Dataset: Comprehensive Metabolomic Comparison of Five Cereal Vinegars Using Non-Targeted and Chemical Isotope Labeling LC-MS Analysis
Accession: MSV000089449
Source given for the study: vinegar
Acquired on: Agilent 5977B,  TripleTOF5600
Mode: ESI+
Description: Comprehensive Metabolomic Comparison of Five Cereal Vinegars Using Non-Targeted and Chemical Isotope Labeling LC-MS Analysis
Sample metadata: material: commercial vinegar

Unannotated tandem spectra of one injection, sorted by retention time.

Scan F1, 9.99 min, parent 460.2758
363.1810[19%]|363.1592[23%]|329.1842[28%]|311.1708[34%]|284.0940[54%]|266.0874[34%]|245.1896[16%]|220.0846[12%]|216.0975[26%]|202.0704[17%]|198.0882[38%]|197.1260[12%]|188.1015[23%]|180.1158[19%]|177.0556[100%]|152.0540[28%]|149.0548[12%]|145.0273[46%]|134.0355[13%]|117.0305[15%]|86.0979[37%]|74.0632[12%]

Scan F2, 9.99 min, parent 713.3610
713.3546[100%]|696.3260[3%]|488.2442[5%]|470.2397[5%]|451.2237[6%]|382.1776[2%]|374.1664[3%]|364.1625[2%]|360.1903[52%]|354.1741[15%]|337.1503[2%]|326.1781[1%]|323.1694[1%]|263.1383[28%]|243.1425[2%]|227.1034[1%]|226.1176[11%]|209.0919[2%]|208.1077[2%]|198.1231[2%]|195.1125[2%]|70.0673[3%]

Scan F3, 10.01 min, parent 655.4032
637.2872[8%]|509.1917[3%]|414.2456[14%]|410.1476[2%]|342.2397[4%]|340.1877[5%]|339.2205[6%]|338.2151[2%]|316.2242[100%]|316.1234[7%]|298.2153[8%]|283.1386[2%]|245.1809[2%]|244.1288[4%]|185.1292[85%]|183.1482[3%]|157.1329[84%]|132.1011[8%]|116.0725[3%]|86.0974[10%]

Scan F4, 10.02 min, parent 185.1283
170.0835[65%]|169.0744[24%]|144.0826[60%]|143.0730[59%]|140.0590[59%]|116.0630[54%]|115.0562[100%]|98.9633[93%]|57.9360[47%]|55.0526[9%]

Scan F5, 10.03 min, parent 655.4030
637.2722[3%]|637.2223[4%]|637.1849[4%]|619.2272[2%]|571.2894[3%]|508.1765[3%]|414.2361[4%]|382.1463[4%]|362.1683[7%]|340.1950[5%]|340.1609[2%]|329.1760[3%]|316.2247[100%]|298.2036[4%]|283.0865[3%]|245.1784[8%]|244.1263[5%]|185.1281[94%]|157.1323[84%]|132.1030[3%]|116.0715[4%]|86.0973[16%]

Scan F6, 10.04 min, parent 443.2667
330.1975[7%]|328.2130[6%]|328.1911[12%]|327.2086[9%]|300.1999[7%]|229.1540[100%]|227.1734[5%]|215.1393[12%]|215.1154[6%]|215.1021[6%]|214.1233[6%]|197.1263[8%]|187.1379[5%]|187.1145[7%]|186.1224[5%]|142.1210[8%]|116.0725[7%]|104.0668[8%]|86.0984[15%]|72.0839[8%]|70.0667[28%]|69.0780[7%]

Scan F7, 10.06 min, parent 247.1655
219.1384[25%]|204.0892[72%]|189.0648[100%]|173.1248[68%]|164.0766[50%]|163.0647[7%]|160.1329[41%]|157.0534[7%]|156.0743[18%]|155.0768[30%]|152.9928[14%]|148.0403[63%]|121.0802[22%]|120.0779[12%]|104.0566[30%]|91.0580[28%]|86.0974[80%]|77.0404[12%]|71.0683[18%]|70.0678[46%]|69.0790[7%]|60.0462[53%]

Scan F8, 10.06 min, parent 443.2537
443.2490[2%]|425.2782[2%]|425.1443[2%]|328.2076[2%]|327.1983[2%]|293.1519[3%]|286.1742[2%]|229.1552[100%]|215.1408[6%]|215.1106[5%]|214.1202[4%]|199.0957[3%]|187.1436[6%]|187.1055[2%]|183.1540[3%]|181.0930[2%]|169.1313[2%]|144.1051[5%]|142.1238[3%]|86.0979[12%]|72.0824[3%]|70.0669[20%]

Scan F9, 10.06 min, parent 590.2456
590.2492[18%]|572.2476[3%]|443.1949[4%]|392.1792[9%]|245.1133[100%]|227.1000[4%]|215.1269[3%]|214.1260[8%]|213.1254[9%]|120.0811[7%]|70.0680[13%]

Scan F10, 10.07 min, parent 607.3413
607.3357[100%]|590.2833[1%]|589.3458[2%]|589.2997[1%]|571.3060[1%]|563.3043[2%]|563.2726[1%]|545.3350[11%]|506.2949[14%]|488.2855[2%]|460.2888[12%]|393.2085[11%]|375.2026[2%]|365.1768[1%]|362.1826[1%]|362.1560[3%]|347.2064[2%]|269.1163[1%]|245.1208[2%]|245.1051[2%]|86.0987[1%]|70.0663[1%]

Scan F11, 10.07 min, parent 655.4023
655.3990[7%]|637.2903[21%]|637.2488[7%]|637.1845[7%]|637.1383[2%]|609.2118[9%]|362.1691[12%]|359.1834[3%]|329.1780[5%]|326.2112[10%]|316.2235[100%]|287.1423[6%]|281.0872[5%]|203.1449[8%]|187.1058[5%]|185.1290[69%]|157.1320[59%]|132.1012[3%]|116.0682[5%]|86.0957[25%]|70.0702[8%]

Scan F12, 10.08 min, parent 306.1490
306.1477[93%]|271.0621[3%]|186.0875[100%]|168.0754[3%]|167.0712[3%]|157.0926[8%]|156.0793[13%]|143.0780[4%]|130.0683[3%]|128.0547[3%]|121.0632[40%]|115.0515[3%]|103.0529[14%]|93.0721[10%]|91.0553[7%]|77.0413[15%]|70.0692[5%]|51.0232[2%]

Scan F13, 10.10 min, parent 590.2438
590.2501[15%]|573.3039[2%]|572.2540[3%]|545.3180[5%]|443.1873[4%]|415.1895[2%]|392.1815[6%]|245.1142[100%]|231.0983[2%]|227.1011[5%]|215.1283[2%]|214.1229[5%]|213.1240[6%]|120.0822[10%]|70.0679[11%]

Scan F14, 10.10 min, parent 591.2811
548.2416[8%]|473.2462[10%]|465.2141[11%]|455.2311[11%]|455.2128[7%]|354.1894[10%]|337.1540[20%]|310.1412[6%]|279.1220[6%]|246.1171[74%]|245.1130[100%]|244.1254[16%]|227.1010[9%]|226.1162[7%]|217.1382[8%]|214.1226[10%]|198.1275[6%]|177.0469[6%]|147.0780[7%]|121.0823[7%]|120.0812[17%]|70.0675[24%]

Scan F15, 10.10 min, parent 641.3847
623.2362[8%]|340.1856[8%]|302.2062[100%]|297.1454[3%]|295.1212[3%]|257.1878[6%]|189.1219[16%]|171.1118[18%]|143.1168[8%]|132.1021[5%]|86.0978[21%]

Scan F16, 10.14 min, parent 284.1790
244.1288[100%]|240.0932[19%]|227.0968[9%]|211.1445[9%]|196.1059[13%]|183.1495[51%]|169.0843[16%]|149.0621[11%]|149.0500[4%]|147.0778[64%]|135.0632[11%]|130.0519[21%]|86.0964[38%]|84.0479[56%]|70.0668[92%]|69.0723[21%]|68.0512[5%]

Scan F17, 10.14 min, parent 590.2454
590.2485[18%]|572.2398[3%]|545.3147[2%]|443.1849[5%]|392.1895[5%]|245.1130[100%]|231.0958[7%]|227.1048[3%]|215.1267[3%]|214.1249[5%]|213.1248[8%]|199.1104[3%]|148.0606[2%]|120.0816[8%]|70.0673[13%]

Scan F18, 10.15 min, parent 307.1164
307.1143[100%]|247.0827[2%]|234.0621[5%]|220.0249[2%]|205.0382[12%]|195.0262[2%]|176.0470[6%]|174.0244[12%]|131.0787[3%]|82.9888[4%]|70.0670[5%]|55.0552[3%]

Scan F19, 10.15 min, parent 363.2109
345.1309[5%]|317.1624[10%]|266.1335[6%]|264.1417[100%]|263.1389[54%]|261.0288[6%]|247.1250[9%]|245.1046[7%]|198.1341[15%]|192.0762[5%]|185.0728[5%]|182.0765[9%]|170.1338[6%]|169.1352[14%]|167.0862[13%]|154.0830[7%]|136.0788[22%]|121.0898[8%]|120.0790[5%]|72.0861[5%]|71.0708[27%]|70.0674[62%]

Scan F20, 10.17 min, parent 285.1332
267.1142[24%]|253.0857[95%]|241.1357[31%]|237.0849[100%]|225.0922[30%]|221.0692[82%]|217.1238[29%]|211.0860[36%]|210.0687[29%]|207.0934[22%]|195.0940[70%]|193.0879[42%]|191.0759[66%]|182.0706[30%]|169.0723[52%]|167.0580[58%]|165.0593[39%]|135.0852[23%]|115.0546[21%]|73.0314[34%]|72.0830[38%]|70.0673[44%]

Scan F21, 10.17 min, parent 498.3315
498.3354[100%]|496.7068[4%]|481.2970[4%]|401.2058[5%]|385.2607[10%]|383.2537[6%]|355.2760[4%]|300.1958[12%]|270.1861[13%]|251.0393[3%]|229.1581[6%]|225.1641[12%]|211.1413[7%]|199.1476[10%]|187.1055[41%]|171.1517[5%]|171.1440[7%]|157.1068[4%]|116.0691[5%]|86.0990[5%]|72.0820[3%]|70.0673[10%]

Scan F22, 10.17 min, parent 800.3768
800.3759[100%]|782.3918[30%]|782.3563[14%]|782.3309[7%]|764.3618[14%]|669.2827[41%]|651.2630[9%]|582.2618[21%]|582.2318[8%]|561.2888[9%]|525.2326[37%]|501.1453[11%]|462.2297[17%]|461.2446[11%]|444.2149[12%]|396.1932[20%]|396.1775[8%]|343.1594[9%]|339.1668[24%]|286.1409[16%]|244.0997[7%]|240.0994[13%]

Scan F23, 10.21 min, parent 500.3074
482.2541[34%]|349.0445[6%]|341.1521[10%]|298.1348[9%]|286.1798[100%]|286.1421[13%]|271.1843[8%]|271.1250[11%]|233.1099[5%]|229.1578[10%]|217.1196[10%]|215.1279[5%]|199.1107[7%]|189.1284[24%]|183.0547[9%]|155.0752[9%]|144.1012[4%]|127.0836[12%]|123.0415[8%]|86.0940[10%]|74.0620[6%]|70.0669[20%]

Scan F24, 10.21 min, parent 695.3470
695.3421[100%]|580.3016[23%]|580.2830[51%]|562.2688[15%]|551.2883[30%]|491.1834[14%]|471.2414[14%]|471.2179[21%]|470.2205[31%]|467.1936[34%]|394.2477[13%]|356.1604[70%]|355.1725[25%]|355.1475[52%]|337.1692[15%]|309.1048[17%]|258.0992[14%]|245.1414[14%]|245.1270[21%]|244.1281[57%]|228.1051[29%]|227.1124[27%]

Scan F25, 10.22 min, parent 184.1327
182.0868[6%]|169.0872[33%]|168.0825[100%]|167.0718[55%]|166.0666[12%]|157.1051[5%]|155.0746[12%]|154.0659[50%]|144.0791[4%]|143.0771[8%]|142.0770[10%]|141.0683[16%]|140.0466[4%]|139.0563[11%]|130.0668[7%]|128.0548[19%]|127.0530[13%]|115.0549[10%]|99.0457[3%]|77.0413[8%]|75.0222[3%]|65.0412[3%]

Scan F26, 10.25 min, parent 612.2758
610.3279[3%]|594.2545[3%]|484.2326[5%]|483.1888[8%]|466.2717[17%]|387.1793[7%]|387.1548[10%]|373.1841[16%]|359.1549[5%]|353.1827[18%]|260.1622[7%]|245.1242[4%]|243.1378[6%]|240.0958[22%]|226.1189[100%]|221.0817[3%]|195.0746[5%]|147.0773[4%]|129.0672[8%]|120.0811[15%]|86.0973[5%]|70.0670[10%]

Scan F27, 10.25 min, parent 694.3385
694.3328[44%]|648.1992[16%]|648.1748[8%]|604.2045[7%]|579.3109[10%]|579.2886[17%]|579.2585[26%]|470.2261[73%]|466.2008[20%]|453.1969[14%]|369.1382[9%]|355.1642[100%]|337.1522[12%]|326.2112[11%]|258.1004[7%]|244.1297[26%]|241.0844[7%]|229.1491[9%]|227.1045[34%]|226.1207[16%]|199.1046[13%]|181.0986[9%]

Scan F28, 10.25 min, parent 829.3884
829.3898[100%]|811.4037[4%]|683.3400[3%]|655.2284[4%]|617.3143[6%]|600.2751[2%]|586.2886[3%]|586.2682[9%]|474.2245[3%]|470.2464[30%]|470.2201[3%]|469.2678[2%]|469.2403[28%]|458.2236[3%]|453.2244[7%]|452.2142[7%]|245.1308[29%]|244.1308[56%]|227.1183[13%]|226.1187[19%]|147.0770[7%]|70.0693[2%]

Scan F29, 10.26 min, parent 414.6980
373.1778[14%]|314.1389[3%]|245.1201[6%]|244.1318[100%]|230.1748[8%]|230.1623[38%]|229.1536[25%]|227.1095[17%]|226.1214[30%]|213.1022[11%]|190.1062[22%]|181.0916[22%]|147.0795[36%]|140.0738[27%]|130.0501[13%]|120.0825[88%]|115.0891[17%]|84.0477[22%]|74.0634[6%]|71.0689[3%]|70.0674[50%]|56.0546[5%]

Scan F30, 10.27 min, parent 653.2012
635.2892[12%]|635.2101[14%]|617.2884[24%]|609.2172[23%]|551.1816[18%]|525.1661[13%]|507.1392[13%]|445.1195[100%]|427.1082[86%]|401.1424[15%]|401.1244[25%]|384.1076[14%]|383.1097[20%]|373.1275[35%]|366.0904[12%]|356.1184[18%]|354.1967[13%]|299.0537[43%]|280.0425[13%]|273.0627[18%]|252.0468[19%]|244.1338[23%]

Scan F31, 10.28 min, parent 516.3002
328.2325[4%]|328.2168[6%]|282.1463[2%]|270.1422[13%]|229.1542[100%]|215.1344[3%]|189.0878[4%]|183.1507[3%]|171.0806[4%]|86.0960[2%]|72.0836[8%]|70.0667[13%]

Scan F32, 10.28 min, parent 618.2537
618.2546[76%]|609.7344[5%]|601.3097[5%]|600.2666[6%]|599.3000[7%]|593.2212[11%]|576.2294[6%]|509.1673[5%]|391.1959[17%]|385.1550[100%]|367.1428[7%]|314.1118[7%]|283.0745[10%]|266.0846[4%]|245.1343[6%]|244.1303[50%]|238.0884[23%]|236.0707[5%]|227.1047[6%]|147.0770[11%]|120.0801[5%]|70.0687[6%]

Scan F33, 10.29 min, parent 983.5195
983.5118[22%]|621.2649[4%]|599.2789[100%]|470.2305[2%]|391.1973[23%]|244.1283[31%]|215.1404[2%]|147.0748[2%]

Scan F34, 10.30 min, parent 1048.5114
1048.5150[42%]|1030.4348[11%]|1030.4056[8%]|1028.3910[16%]|653.1906[7%]|622.2720[15%]|621.2769[30%]|621.2507[17%]|612.2975[15%]|611.3233[10%]|601.2877[40%]|600.2887[86%]|599.2784[100%]|547.3342[11%]|546.2418[13%]|450.1819[7%]|449.2187[7%]|445.1144[7%]|392.2005[16%]|391.1969[40%]|244.1306[39%]|226.1183[9%]

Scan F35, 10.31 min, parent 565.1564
565.1628[5%]|529.1349[6%]|511.1272[5%]|499.1157[5%]|481.1235[6%]|469.1083[17%]|457.1339[6%]|451.1118[5%]|421.0951[5%]|415.0982[6%]|391.0895[5%]|379.0869[15%]|349.0631[10%]|337.0724[8%]|326.2086[100%]|325.0718[13%]|321.0794[5%]|295.0621[7%]|240.0947[6%]|229.1554[34%]|213.1209[5%]|70.0664[10%]

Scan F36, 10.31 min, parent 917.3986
827.3889[11%]|637.2083[27%]|599.2774[100%]|593.2227[24%]|581.2652[3%]|545.2249[9%]|544.2515[12%]|539.2308[9%]|524.2179[15%]|481.2415[15%]|481.2167[12%]|480.2714[3%]|416.2689[16%]|391.1949[31%]|385.1597[8%]|385.1425[45%]|374.1746[3%]|263.1350[9%]|244.1286[32%]

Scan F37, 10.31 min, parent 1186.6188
1169.5311[6%]|1168.5238[7%]|943.4129[5%]|746.3473[5%]|718.3386[7%]|713.3257[9%]|685.3306[16%]|622.2621[47%]|621.2631[68%]|599.2895[65%]|599.2396[5%]|588.3373[100%]|587.2877[7%]|474.2184[8%]|391.2091[15%]|391.1864[6%]|263.1508[5%]|244.1362[6%]|244.1234[7%]|235.1420[6%]|226.1180[5%]|213.1231[59%]

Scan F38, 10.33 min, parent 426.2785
408.1497[9%]|382.1893[18%]|311.2268[41%]|311.2036[31%]|279.1389[64%]|254.1796[15%]|240.1631[14%]|230.1674[14%]|229.1494[32%]|198.1301[73%]|197.1286[100%]|170.1392[48%]|170.1314[8%]|169.1319[83%]|136.0719[19%]|120.0785[11%]|116.0707[21%]|86.1017[11%]|71.0832[8%]|71.0696[9%]|70.0669[62%]|67.0537[8%]

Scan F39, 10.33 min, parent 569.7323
569.7249[35%]|540.2076[7%]|540.1791[60%]|512.1804[16%]|496.2040[19%]|429.1507[6%]|391.1945[15%]|385.1558[100%]|368.1236[11%]|367.1671[6%]|333.0667[7%]|283.0780[13%]|266.0772[5%]|264.1505[6%]|263.1398[57%]|244.1282[52%]|238.0865[27%]|236.0681[9%]|220.0753[4%]|147.0829[9%]|124.0070[6%]|70.0688[19%]

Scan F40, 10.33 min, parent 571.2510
553.1420[4%]|456.1864[8%]|443.1958[8%]|435.1737[7%]|373.1850[17%]|373.1626[5%]|327.1395[4%]|310.1211[5%]|301.0747[4%]|263.1308[4%]|245.1821[6%]|244.1306[12%]|238.0776[10%]|227.0975[7%]|226.1199[100%]|215.1445[4%]|171.1421[5%]|171.0928[7%]|147.0718[4%]|144.0788[16%]|120.0807[14%]|70.0670[21%]

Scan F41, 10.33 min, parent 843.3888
843.3941[100%]|825.3757[2%]|599.2855[53%]|582.2859[2%]|582.2463[3%]|502.2411[2%]|489.2467[5%]|489.2277[4%]|470.2217[2%]|425.2267[2%]|391.1987[11%]|374.1875[2%]|355.1651[6%]|342.2398[12%]|328.1690[2%]|263.1436[4%]|245.1139[13%]|244.1306[17%]|229.1478[3%]|226.1213[4%]|217.1314[2%]|147.0766[2%]

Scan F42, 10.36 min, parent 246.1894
221.0321[2%]|182.1167[5%]|157.0854[8%]|155.0245[4%]|150.9973[4%]|147.1238[24%]|146.1207[18%]|130.0684[6%]|128.0562[4%]|86.0989[11%]|73.0855[51%]|72.0835[100%]|70.0666[2%]|57.0616[9%]|56.0597[19%]|55.0587[23%]|53.0413[3%]

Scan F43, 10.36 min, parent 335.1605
335.1577[61%]|317.1466[4%]|281.1419[2%]|278.0365[6%]|272.1044[8%]|238.1150[23%]|225.0990[5%]|221.0972[7%]|188.0943[8%]|177.0654[7%]|169.0844[3%]|149.0975[3%]|149.0260[7%]|132.0825[10%]|120.0826[28%]|117.0757[4%]|103.0541[10%]|97.9887[2%]|86.0992[8%]|84.0463[4%]|77.0428[2%]|70.0670[100%]

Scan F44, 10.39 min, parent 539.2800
539.2724[72%]|521.2032[13%]|455.2513[4%]|424.2203[42%]|396.2351[8%]|396.2165[18%]|395.1134[4%]|311.1342[100%]|311.1085[13%]|310.1410[6%]|279.1635[10%]|261.0881[4%]|213.1221[7%]|200.0992[4%]|197.1295[5%]|183.0758[8%]|165.0602[7%]|155.0803[13%]|101.0736[6%]|86.0953[5%]|84.0437[7%]|70.0686[7%]

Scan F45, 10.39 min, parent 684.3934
684.3942[24%]|595.3475[10%]|498.2946[83%]|498.2728[39%]|429.0849[16%]|427.2541[100%]|399.2611[9%]|385.2042[16%]|357.2132[11%]|343.2363[17%]|342.2073[10%]|341.0240[10%]|328.1969[24%]|328.1804[44%]|286.1369[14%]|258.1429[12%]|229.1557[10%]|215.1009[61%]|198.1272[16%]|187.1079[74%]|185.1656[9%]|86.0988[13%]

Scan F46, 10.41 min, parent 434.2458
321.1705[12%]|303.1537[49%]|275.1545[48%]|275.1135[11%]|273.1519[16%]|264.1417[100%]|263.1373[49%]|257.1942[12%]|257.1659[12%]|257.1516[16%]|221.1267[20%]|200.0955[9%]|189.0783[19%]|186.1017[9%]|166.0865[8%]|162.0746[89%]|153.0716[15%]|144.1022[88%]|116.0689[17%]|86.0969[15%]|70.0678[35%]|69.0721[8%]

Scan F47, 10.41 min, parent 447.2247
447.2247[29%]|429.1816[4%]|419.2555[10%]|350.2010[23%]|304.1953[7%]|263.1150[7%]|262.1385[3%]|237.1162[22%]|235.1119[8%]|213.1225[100%]|207.1146[23%]|190.0206[3%]|182.0597[3%]|145.0840[5%]|144.0862[6%]|138.0523[2%]|120.0852[8%]|116.0662[7%]|86.0986[3%]|70.0684[27%]

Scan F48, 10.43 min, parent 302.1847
272.1726[17%]|270.1923[19%]|263.1399[50%]|255.1385[11%]|254.1578[24%]|253.1642[91%]|237.1374[13%]|217.1489[7%]|211.1415[12%]|195.1120[14%]|194.1198[19%]|192.1110[7%]|185.0997[9%]|163.0769[8%]|157.1330[27%]|157.1080[7%]|149.1018[7%]|140.0828[9%]|115.0867[8%]|112.0890[18%]|86.0981[45%]|70.0673[100%]

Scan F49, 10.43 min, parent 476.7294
465.2093[41%]|354.1785[29%]|337.1508[78%]|292.1329[11%]|257.1220[18%]|244.1303[100%]|240.0954[16%]|239.1173[17%]|227.1001[18%]|226.1193[9%]|217.1328[14%]|209.0925[39%]|208.1098[13%]|207.0982[15%]|191.0807[13%]|181.0988[37%]|147.0765[32%]|146.0932[14%]|130.0508[20%]|129.0671[12%]|84.0460[16%]|70.0672[37%]

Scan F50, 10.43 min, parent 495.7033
495.7009[100%]|487.1853[38%]|473.1921[74%]|464.6814[13%]|437.1693[5%]|431.6755[33%]|423.1434[7%]|422.6648[13%]|411.2311[5%]|408.6590[7%]|403.1007[10%]|366.1133[6%]|360.1420[21%]|359.1058[5%]|339.1013[5%]|300.1098[7%]|283.0701[6%]|278.1035[9%]|238.0854[7%]|196.0381[6%]|177.0326[5%]|70.0676[10%]

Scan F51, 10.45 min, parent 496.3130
496.3069[80%]|487.6830[13%]|478.2881[6%]|473.6917[28%]|473.1924[4%]|460.1558[5%]|432.1702[10%]|423.1715[5%]|409.1642[4%]|383.1418[5%]|365.2273[4%]|360.6504[7%]|352.1233[5%]|326.2011[6%]|300.1898[38%]|268.1668[48%]|229.1533[100%]|197.1273[32%]|169.1331[54%]|169.0979[10%]|141.1020[9%]|70.0675[32%]

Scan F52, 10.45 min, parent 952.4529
952.4507[100%]|744.3656[8%]|709.3267[99%]|692.3019[5%]|681.3316[39%]|664.3132[6%]|616.3043[6%]|562.2584[34%]|501.2472[5%]|488.2503[52%]|465.2074[63%]|456.2214[5%]|437.2137[6%]|373.1903[4%]|354.1767[20%]|337.1502[23%]|257.1247[13%]|244.1283[28%]|240.0994[5%]|239.1111[5%]|217.1313[4%]|209.0897[4%]

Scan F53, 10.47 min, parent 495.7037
495.7085[70%]|487.1834[48%]|478.6919[22%]|473.1895[100%]|464.6764[58%]|464.1908[26%]|431.6741[55%]|422.6651[50%]|394.0899[11%]|383.1373[11%]|375.0953[14%]|366.1184[12%]|360.1421[43%]|330.0728[12%]|300.1031[8%]|295.0759[19%]|264.0634[10%]|247.0405[9%]|234.0518[12%]|181.0972[11%]|84.0432[13%]|70.0680[18%]

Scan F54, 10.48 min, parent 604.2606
604.2590[19%]|586.2829[2%]|402.2173[2%]|392.1761[8%]|263.1461[2%]|245.1128[100%]|227.1061[4%]|213.1263[2%]|195.0735[2%]|120.0809[11%]|70.0680[12%]

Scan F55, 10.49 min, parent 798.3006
798.2909[6%]|705.2361[3%]|573.1867[5%]|573.1694[4%]|517.1797[3%]|459.2223[13%]|442.2311[2%]|441.1367[26%]|405.1196[4%]|385.1497[4%]|362.1975[2%]|309.0963[100%]|291.0865[5%]|244.1315[2%]|195.0652[2%]|177.0554[66%]|145.0289[10%]

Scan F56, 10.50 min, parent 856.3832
856.3840[100%]|617.2853[7%]|613.2677[5%]|613.2303[5%]|612.2731[41%]|584.2880[5%]|489.2391[8%]|470.2226[42%]|465.2070[5%]|453.2007[6%]|452.2176[5%]|387.1645[5%]|373.1866[6%]|368.1667[7%]|368.1471[8%]|245.1129[22%]|244.1288[46%]|240.0936[5%]|227.1029[10%]|226.1211[14%]|199.1047[4%]|147.0758[5%]

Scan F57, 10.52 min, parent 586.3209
586.3185[100%]|569.2260[3%]|568.3456[2%]|568.2413[2%]|471.2538[12%]|443.2752[2%]|376.1873[10%]|374.2055[5%]|356.1948[5%]|346.2213[1%]|342.1585[3%]|261.1210[8%]|245.1666[2%]|233.1285[9%]|213.1222[45%]|211.1468[10%]|183.1452[3%]|177.0546[1%]|136.0758[4%]|116.0742[3%]|86.0970[2%]|70.0673[6%]

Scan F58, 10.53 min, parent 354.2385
354.2334[15%]|337.1835[3%]|336.2540[3%]|318.2331[19%]|300.2202[12%]|241.1534[100%]|241.1157[24%]|211.1488[15%]|186.1263[3%]|183.1470[18%]|180.0787[4%]|179.1110[6%]|151.1233[4%]|144.1026[67%]|136.0414[4%]|132.0799[7%]|128.0328[4%]|126.0545[3%]|110.0715[3%]|98.0637[5%]|86.0949[13%]|70.0667[49%]

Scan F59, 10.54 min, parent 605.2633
605.2682[38%]|587.2707[7%]|587.2119[4%]|533.2748[4%]|393.1867[3%]|393.1691[2%]|364.1905[2%]|361.1522[3%]|246.1126[48%]|245.1120[100%]|227.1050[10%]|213.1265[2%]|121.0862[5%]|120.0813[12%]|71.0723[4%]|70.0666[15%]

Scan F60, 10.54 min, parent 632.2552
632.2593[16%]|485.2045[3%]|457.2100[2%]|404.1989[3%]|404.1794[2%]|392.1826[6%]|392.1621[3%]|388.1515[2%]|362.1722[6%]|360.1657[2%]|332.2208[2%]|293.1454[13%]|245.1133[100%]|244.1314[2%]|227.1029[6%]|148.0616[2%]|120.0810[7%]|70.0667[11%]

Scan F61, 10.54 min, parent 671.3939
340.1876[2%]|332.2185[100%]|331.1619[5%]|314.2106[4%]|314.1924[2%]|296.1975[2%]|219.1318[38%]|201.1228[44%]|173.1268[15%]|132.1009[6%]|86.0966[11%]

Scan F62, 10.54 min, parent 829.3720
829.3841[100%]|811.3707[42%]|683.2976[14%]|682.3209[22%]|665.2985[5%]|621.3112[6%]|621.2866[11%]|585.2757[8%]|582.2692[9%]|581.2751[17%]|474.2222[70%]|470.2484[7%]|457.1942[10%]|456.2109[16%]|439.1932[5%]|373.1871[7%]|328.1499[9%]|327.1694[7%]|310.1379[7%]|248.1228[5%]|227.1046[7%]|226.1191[14%]

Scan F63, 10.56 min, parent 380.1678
362.2202[5%]|362.1249[43%]|297.1134[9%]|267.0959[8%]|267.0793[17%]|262.1370[6%]|217.0833[6%]|213.9951[4%]|213.1610[22%]|199.0605[4%]|198.9763[11%]|185.1662[100%]|176.0779[5%]|149.0655[5%]|118.9898[5%]|116.0684[4%]|86.0984[92%]|77.0409[3%]|72.0816[23%]|70.0691[4%]|69.0725[4%]|68.0520[4%]
